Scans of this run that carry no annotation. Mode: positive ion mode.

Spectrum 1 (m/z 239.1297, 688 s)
#Ion m/z	Abund
105.0342	10000
106.0385	425
117.0777	709
118.9171	445
136.9343	506
142.9138	709
149.0519	506
150.9826	425
153.9960	506
157.9755	648
163.0747	8057
164.0785	1356
170.9142	1154
172.9177	445
174.9114	668
178.9508	952
185.9057	445
188.9209	1437
193.9348	547
196.9613	445
211.9404	1923
233.9250	1741

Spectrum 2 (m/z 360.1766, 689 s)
#Ion m/z	Abund
105.0114	299
105.0324	2881
108.0459	329
121.0266	249
149.0229	209
162.1957	349
163.0752	10000
163.1410	219
164.0820	3330
174.9965	299
212.9849	279
251.0040	259
262.1062	229
281.0445	309
283.0313	319
285.1400	309
295.8798	329
314.8762	1385
332.8884	439
337.8919	299
342.3499	219
347.8537	508

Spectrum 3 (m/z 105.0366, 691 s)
#Ion m/z	Abund
76.0449	565
77.0383	1935
95.0498	478
105.0339	10000

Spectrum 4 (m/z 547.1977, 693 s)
#Ion m/z	Abund
105.0358	251
133.9655	313
149.0617	501
211.0927	271
233.0804	1096
233.1245	251
247.9300	282
283.9034	345
334.1028	303
337.1046	10000
337.2016	334
338.0730	345
338.1089	1743
339.1133	480
400.0856	417
410.3351	323
435.2188	345
451.0573	407
473.7105	261
488.8782	271
504.9377	271
508.0304	303

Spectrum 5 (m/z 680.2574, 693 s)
#Ion m/z	Abund
163.0706	717
229.1457	676
253.0223	615
266.7837	430
332.8833	410
337.1035	4221
338.0995	758
343.1519	410
364.1461	512
365.0335	451
365.1357	10000
366.1385	2418
367.1427	697
383.1472	635
420.8021	738
467.0102	492
469.0381	451
495.3008	738
551.7330	656
563.6646	492
598.6938	430
640.4904	430

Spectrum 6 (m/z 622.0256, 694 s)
#Ion m/z	Abund
105.0279	403
106.0373	547
149.0564	403
178.9996	346
212.9071	461
227.8653	605
245.9348	389
269.9376	490
272.8273	461
287.9500	418
337.0200	403
413.9731	389
455.9850	403
476.9929	519
491.3908	403
498.7845	461
500.0490	475
527.7234	375
540.0125	1398
554.1685	504
601.7725	504
622.0324	10000

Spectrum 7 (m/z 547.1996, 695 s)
#Ion m/z	Abund
105.0322	404
111.9776	321
141.0272	460
209.0255	349
233.0817	1897
235.7829	446
309.0561	321
337.0250	432
337.1079	10000
338.1074	2930
339.1141	670
365.0284	446
424.9367	516
439.3738	377
446.8545	377
476.2222	600
490.7707	432
515.2610	404
522.7428	349
524.8347	335
527.0056	865
527.9919	363

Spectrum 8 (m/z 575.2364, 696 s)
#Ion m/z	Abund
163.0763	815
170.0284	659
245.9379	627
260.9784	815
261.0693	1003
261.1093	3918
299.0194	659
337.1045	10000
338.1064	3574
354.8086	753
365.0735	815
365.1349	9844
366.1371	2759
468.6650	659
471.8905	659
473.7136	847
478.4359	753
505.8068	627
548.8478	815
570.6042	721
572.8682	721
573.0377	659

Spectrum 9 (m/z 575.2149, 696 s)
#Ion m/z	Abund
149.0500	439
261.1086	3218
271.0351	640
337.1066	10000
338.1126	1884
339.1157	439
362.9980	1060
365.1377	9248
366.1420	2194
368.8321	475
420.0762	603
422.4062	457
463.4279	567
464.7369	439
466.7534	622
472.0496	421
478.8400	823
505.7605	439
510.8897	493
519.1537	512
519.7403	439
540.7598	493

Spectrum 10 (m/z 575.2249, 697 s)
#Ion m/z	Abund
105.0347	638
136.9724	473
149.0600	1111
233.0802	1420
261.1104	4136
262.1070	803
280.0420	576
281.0316	679
285.2757	535
300.8001	741
334.8089	576
337.1052	10000
338.1088	1440
339.1140	494
365.1389	5742
366.1339	1543
367.1548	555
444.7682	535
449.5479	555
472.7950	494
534.5743	638
549.2516	535

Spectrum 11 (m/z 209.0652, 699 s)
#Ion m/z	Abund
89.0546	1471
105.0335	8237
125.0933	529
149.0359	1382
149.0609	10000
166.9809	618
175.1172	588
190.0140	676
192.1002	735
197.0118	794
205.9407	559
205.9922	735

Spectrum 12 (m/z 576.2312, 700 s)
#Ion m/z	Abund
163.0770	533
237.1122	457
261.1101	3181
262.1087	1428
265.0124	419
278.8674	400
288.0880	400
337.0379	1010
337.1065	7695
338.0764	743
338.1208	876
365.0257	609
365.1374	10000
366.1404	2172
429.9691	533
450.7994	571
464.7332	476
467.0170	571
482.8624	743
509.7303	609
544.7656	438
547.9867	571

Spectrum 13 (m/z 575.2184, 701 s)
#Ion m/z	Abund
117.9595	817
143.0984	789
149.0607	958
261.1100	3184
287.8254	873
289.7414	1071
307.3510	817
314.8814	704
337.0631	760
337.1064	10000
338.1141	3804
362.9928	817
365.1344	7690
366.1388	1661
367.1469	1943
382.7785	845
481.7517	760
489.9600	845
509.7337	704
511.0916	873
538.9875	873
552.6794	760

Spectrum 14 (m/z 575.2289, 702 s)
#Ion m/z	Abund
105.0328	505
170.0529	674
219.8949	569
261.1141	2168
262.1100	1453
314.9972	779
337.1026	10000
338.1082	2021
365.1374	7725
366.1393	1473
424.9423	547
430.9276	547
479.0937	484
484.8325	569
499.0062	526
499.7558	905
501.2124	737
509.4536	590
510.6571	632
512.3915	632
527.9707	547
547.1192	716

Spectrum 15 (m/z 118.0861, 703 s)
#Ion m/z	Abund
76.9326	862
118.0851	10000

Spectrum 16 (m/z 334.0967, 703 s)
#Ion m/z	Abund
105.0336	463
149.0603	10000
150.0644	1361
268.8890	285
334.0973	244

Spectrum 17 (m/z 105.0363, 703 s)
#Ion m/z	Abund
77.0369	2059
95.0495	1578
105.0345	10000

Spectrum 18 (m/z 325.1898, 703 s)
#Ion m/z	Abund
85.0670	5332
105.0334	5111
115.0754	6667
138.9821	4889
151.0480	4443
202.9160	6441
244.0870	7109
248.1653	4889
255.8933	4889
256.9099	4889
263.0316	6220
268.8681	7330
269.1410	4443
277.0971	4889
283.0232	5999
283.8988	5553
284.8277	6888
290.8714	5332
295.0918	10000
305.1631	8219
311.2157	5111
323.2989	6441

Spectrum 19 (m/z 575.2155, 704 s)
#Ion m/z	Abund
149.0563	804
196.9938	453
233.0783	495
237.0091	639
239.1187	907
259.0910	825
261.1107	5400
294.9908	681
337.0680	619
337.1074	10000
338.1115	1588
365.1342	9092
366.1391	1526
377.3084	784
404.7726	474
450.2754	495
459.9961	536
489.0819	681
497.0742	928
501.2629	495
505.4552	474
540.2122	515

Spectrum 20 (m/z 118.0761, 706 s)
#Ion m/z	Abund
94.9428	7079
114.0000	10000

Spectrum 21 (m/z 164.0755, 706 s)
#Ion m/z	Abund
77.0232	449
77.0369	555
105.0340	10000
106.0362	555
141.9598	726
142.9844	555
145.0135	620
150.9687	555
164.0792	2971

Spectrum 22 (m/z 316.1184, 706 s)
#Ion m/z	Abund
105.0334	1127
149.0600	10000
150.0630	1212

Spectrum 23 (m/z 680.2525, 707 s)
#Ion m/z	Abund
105.0333	407
163.0698	275
312.9149	454
337.1031	4988
338.1078	897
364.9562	275
365.1358	10000
366.1444	2094
366.6763	335
400.7999	275
407.9132	275
467.0177	287
540.7288	299
553.5395	359
553.7189	359
563.6103	275
570.2847	299
576.9158	263
590.8486	263
596.9459	371
599.6356	263
635.4470	419

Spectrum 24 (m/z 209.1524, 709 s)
#Ion m/z	Abund
84.9591	1000
105.0349	3865
125.9818	514
149.0605	10000
153.0888	757
170.9186	1054
184.1240	1000
184.9685	594
186.9555	486
188.9211	514
194.9619	540
197.0913	919
199.0464	1000
202.8478	1324
204.9744	432

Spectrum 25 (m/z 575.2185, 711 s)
#Ion m/z	Abund
149.0607	714
238.9314	483
255.0742	462
261.1119	6221
262.1140	1218
336.8929	609
337.0036	462
337.1028	10000
338.1076	3530
339.1248	651
362.9240	819
365.1373	6973
366.1277	2311
366.8616	567
389.9510	546
406.0936	462
414.7191	609
430.8567	798
450.4290	714
518.7791	483
529.0156	504
534.1545	504

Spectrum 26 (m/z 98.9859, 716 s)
#Ion m/z	Abund
86.9930	1252
87.0052	1926
96.0069	1068
98.9841	10000

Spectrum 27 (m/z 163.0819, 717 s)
#Ion m/z	Abund
84.9597	525
91.0601	848
105.0351	10000
106.0368	828
116.9860	384
119.0054	566
139.9799	444

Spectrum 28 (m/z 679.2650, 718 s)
#Ion m/z	Abund
149.0573	252
173.8731	210
194.9741	210
284.8660	273
285.0714	388
311.6762	262
331.3212	210
335.1592	220
337.0723	314
337.1070	4456
338.1052	576
365.1370	10000
365.2001	241
366.1366	1740
367.1424	870
410.8636	241
481.7870	241
482.7379	220
484.1850	252
520.4060	262
608.7628	220

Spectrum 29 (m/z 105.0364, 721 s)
#Ion m/z	Abund
77.0373	1575
95.0491	1085
105.0333	10000

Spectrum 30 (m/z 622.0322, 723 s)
#Ion m/z	Abund
127.0500	820
160.9900	741
269.9421	1243
283.0292	1243
305.3116	688
331.9455	688
337.1125	1666
349.9654	741
351.9570	688
354.9427	662
396.0228	820
427.1138	635
462.7123	900
467.9849	767
499.8087	662
517.2119	900
536.8104	662
540.0107	1720
561.9233	714
585.1603	926
591.5975	926
622.0237	10000

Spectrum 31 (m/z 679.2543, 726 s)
#Ion m/z	Abund
105.0358	335
176.9894	223
318.9682	233
324.9169	335
336.7524	243
337.1046	5874
338.1153	1288
354.8534	223
356.8449	335
365.1370	10000
366.1347	1633
367.1418	558
410.0244	233
427.1039	233
442.8133	487
443.4800	385
488.8365	233
514.6617	294
524.7402	233
531.3944	345
579.4094	294
583.8373	396

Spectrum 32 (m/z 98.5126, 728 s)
#Ion m/z	Abund
77.9964	2898
87.0048	10000
96.0089	7350
96.0338	694
97.0098	3185

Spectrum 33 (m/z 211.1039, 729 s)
#Ion m/z	Abund
81.0695	234
95.0837	208
105.0336	6738
106.0384	234
149.0610	10000
150.0648	1509
150.9349	251
170.9166	312
181.9552	226
187.9127	286
188.9301	260
193.9275	408
196.0746	260
207.0149	226

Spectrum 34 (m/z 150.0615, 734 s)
#Ion m/z	Abund
77.0366	645
89.0541	333
90.9060	499
90.9751	478
92.0552	624
95.0489	395
105.0328	10000
105.0702	520
106.0357	457
113.9643	541
131.9310	645
134.0993	437
136.0280	770
146.0131	541
150.0652	6072

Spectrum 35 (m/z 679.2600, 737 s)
#Ion m/z	Abund
106.0362	230
107.0854	240
149.0603	249
285.9697	278
318.9624	288
337.1034	3896
338.1141	681
365.1357	10000
366.1402	1871
367.1458	442
369.7109	249
383.1529	211
391.0724	259
409.2402	326
415.0839	221
440.8703	278
474.7565	230
512.4015	326
536.0793	211
585.1301	249
619.8015	269
637.3166	230

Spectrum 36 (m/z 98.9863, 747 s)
#Ion m/z	Abund
87.0048	2393
96.0089	7441
97.0102	1329
98.9833	10000

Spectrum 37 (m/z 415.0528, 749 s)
#Ion m/z	Abund
105.0366	1221
149.0602	10000
149.0947	682
150.0632	824
193.9886	1023
194.9643	739
210.9844	795
212.9851	625
265.0206	2074
283.0227	2074
284.0352	909
293.9430	625
311.0421	767
315.9562	682
318.8926	625
330.8273	654
369.0350	1108
371.7272	710
386.3379	852
389.2695	625
402.2166	625
415.0489	8892

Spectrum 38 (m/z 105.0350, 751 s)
#Ion m/z	Abund
77.0413	1650
95.0491	728
99.0006	388
105.0347	10000

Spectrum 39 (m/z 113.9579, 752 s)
#Ion m/z	Abund
90.9478	10000
95.8759	547
100.9432	1125
102.9544	1157
108.9431	772
108.9593	1029

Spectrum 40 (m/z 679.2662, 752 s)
#Ion m/z	Abund
106.0379	306
217.0719	306
237.0375	317
289.9334	415
295.0840	273
300.1103	339
310.9522	306
322.8134	339
337.1037	5488
338.1093	1300
339.1122	284
358.8398	262
365.1370	10000
366.1337	2622
366.1781	273
367.1530	350
385.0538	339
511.2332	273
588.8076	284
604.1846	273
635.9996	328
672.5766	273

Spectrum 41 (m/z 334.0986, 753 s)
#Ion m/z	Abund
105.0350	583
149.0599	10000
150.0597	1161
215.0250	372
242.8588	236
313.8300	211
334.0949	677

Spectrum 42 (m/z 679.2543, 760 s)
#Ion m/z	Abund
222.8630	342
243.1055	247
337.1044	3865
338.1102	969
365.1350	10000
366.1360	2184
391.0919	294
435.8416	256
451.0411	266
466.9903	218
481.6566	209
506.7149	228
588.4899	247
654.9323	266

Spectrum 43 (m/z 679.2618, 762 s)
#Ion m/z	Abund
178.9788	231
283.0251	353
286.9447	209
337.1069	5522
338.1098	1017
365.0586	209
365.1363	10000
366.1402	2292
367.1424	750
392.7985	202
444.4304	216
467.0223	577
492.9446	382
552.6071	202
562.0453	216
567.3112	245
598.5980	252

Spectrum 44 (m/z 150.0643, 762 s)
#Ion m/z	Abund
77.0393	583
89.0585	695
99.0037	605
105.0336	10000
106.0382	628
126.9700	448
131.9741	650
131.9991	986
133.0845	404
140.9509	561
150.0638	4977

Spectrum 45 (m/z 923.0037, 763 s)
#Ion m/z	Abund
247.9327	1323
250.9134	655
256.9708	566
299.9277	859
319.9384	413
321.9307	998
339.9440	706
341.9366	413
342.9151	559
451.9485	445
453.9524	1220
545.9543	604
565.9621	1220
566.9568	769
657.9732	693
675.9776	719
677.9780	3929
678.9781	941
770.0031	630
789.9894	5435
791.0046	547
923.0114	10000

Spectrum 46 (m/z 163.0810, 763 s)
#Ion m/z	Abund
74.9394	459
79.0525	791
91.0567	587
95.0521	688
100.9913	1071
101.9530	485
105.0323	8110
106.0365	791
119.9732	663
131.9716	587
132.9699	510
160.9717	816
163.0779	10000

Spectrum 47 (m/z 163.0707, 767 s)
#Ion m/z	Abund
81.0735	593
95.0479	565
105.0332	10000
106.0279	1610
113.9677	593
117.0709	904
130.0496	904
136.9501	735
139.9815	622

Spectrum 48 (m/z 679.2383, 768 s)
#Ion m/z	Abund
196.9995	215
282.0843	268
286.0643	215
337.0640	522
337.1076	5029
338.1050	905
365.1336	10000
365.2506	330
366.1379	1687
367.1446	621
489.9264	230
521.4748	222
555.9717	230

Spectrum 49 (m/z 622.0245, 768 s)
#Ion m/z	Abund
105.0363	1010
186.9629	1515
210.9848	977
212.9184	1010
233.0833	875
244.9249	943
245.9367	875
264.0331	1414
296.8586	1044
307.9495	1010
311.0106	875
393.9665	1381
413.9802	1111
449.1358	1111
476.7594	909
477.5604	909
482.7329	909
497.9332	1414
517.2509	1279
574.9338	1145
604.4318	1044
622.0286	10000

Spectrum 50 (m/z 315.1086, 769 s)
#Ion m/z	Abund
105.0324	1008
149.0600	10000
150.0633	1090

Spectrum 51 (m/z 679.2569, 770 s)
#Ion m/z	Abund
336.1107	239
337.1065	3572
338.1069	897
365.0186	226
365.0954	584
365.1373	10000
366.1380	1799
472.9240	319
502.8452	213
535.9573	226
563.0063	206
563.4659	272

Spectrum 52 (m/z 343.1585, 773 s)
#Ion m/z	Abund
105.0336	2742
145.0204	200
149.0624	439
160.1564	216
163.0444	354
163.0750	10000
164.0818	1017
179.9931	200
212.9923	293
238.9991	231
239.0427	200
244.9263	208
257.0216	223
294.8327	208
295.0460	216
296.8721	200
310.1948	316
318.0153	216
339.3343	200

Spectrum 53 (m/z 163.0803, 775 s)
#Ion m/z	Abund
77.0387	1069
105.0331	10000
106.0388	2068
106.9919	724
119.9706	586
121.9715	1448
131.9708	759
139.0508	931
139.9809	690

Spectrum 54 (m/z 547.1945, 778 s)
#Ion m/z	Abund
105.0347	216
115.9628	280
195.1071	288
196.9979	264
233.0791	1387
234.0827	337
275.0426	208
318.7950	320
336.9960	296
337.0406	337
337.1058	10000
338.1108	1666
339.0990	272
438.4421	208
438.8734	248
468.0699	216
492.0866	248
509.3720	256
527.8652	256

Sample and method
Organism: Homo sapiens
Instrument: maXis
Study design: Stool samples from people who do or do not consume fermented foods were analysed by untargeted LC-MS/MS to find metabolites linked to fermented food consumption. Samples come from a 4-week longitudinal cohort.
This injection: material: feces
Dataset: Danone fermentation study
Tags: fecal, fermentation, fermented foods
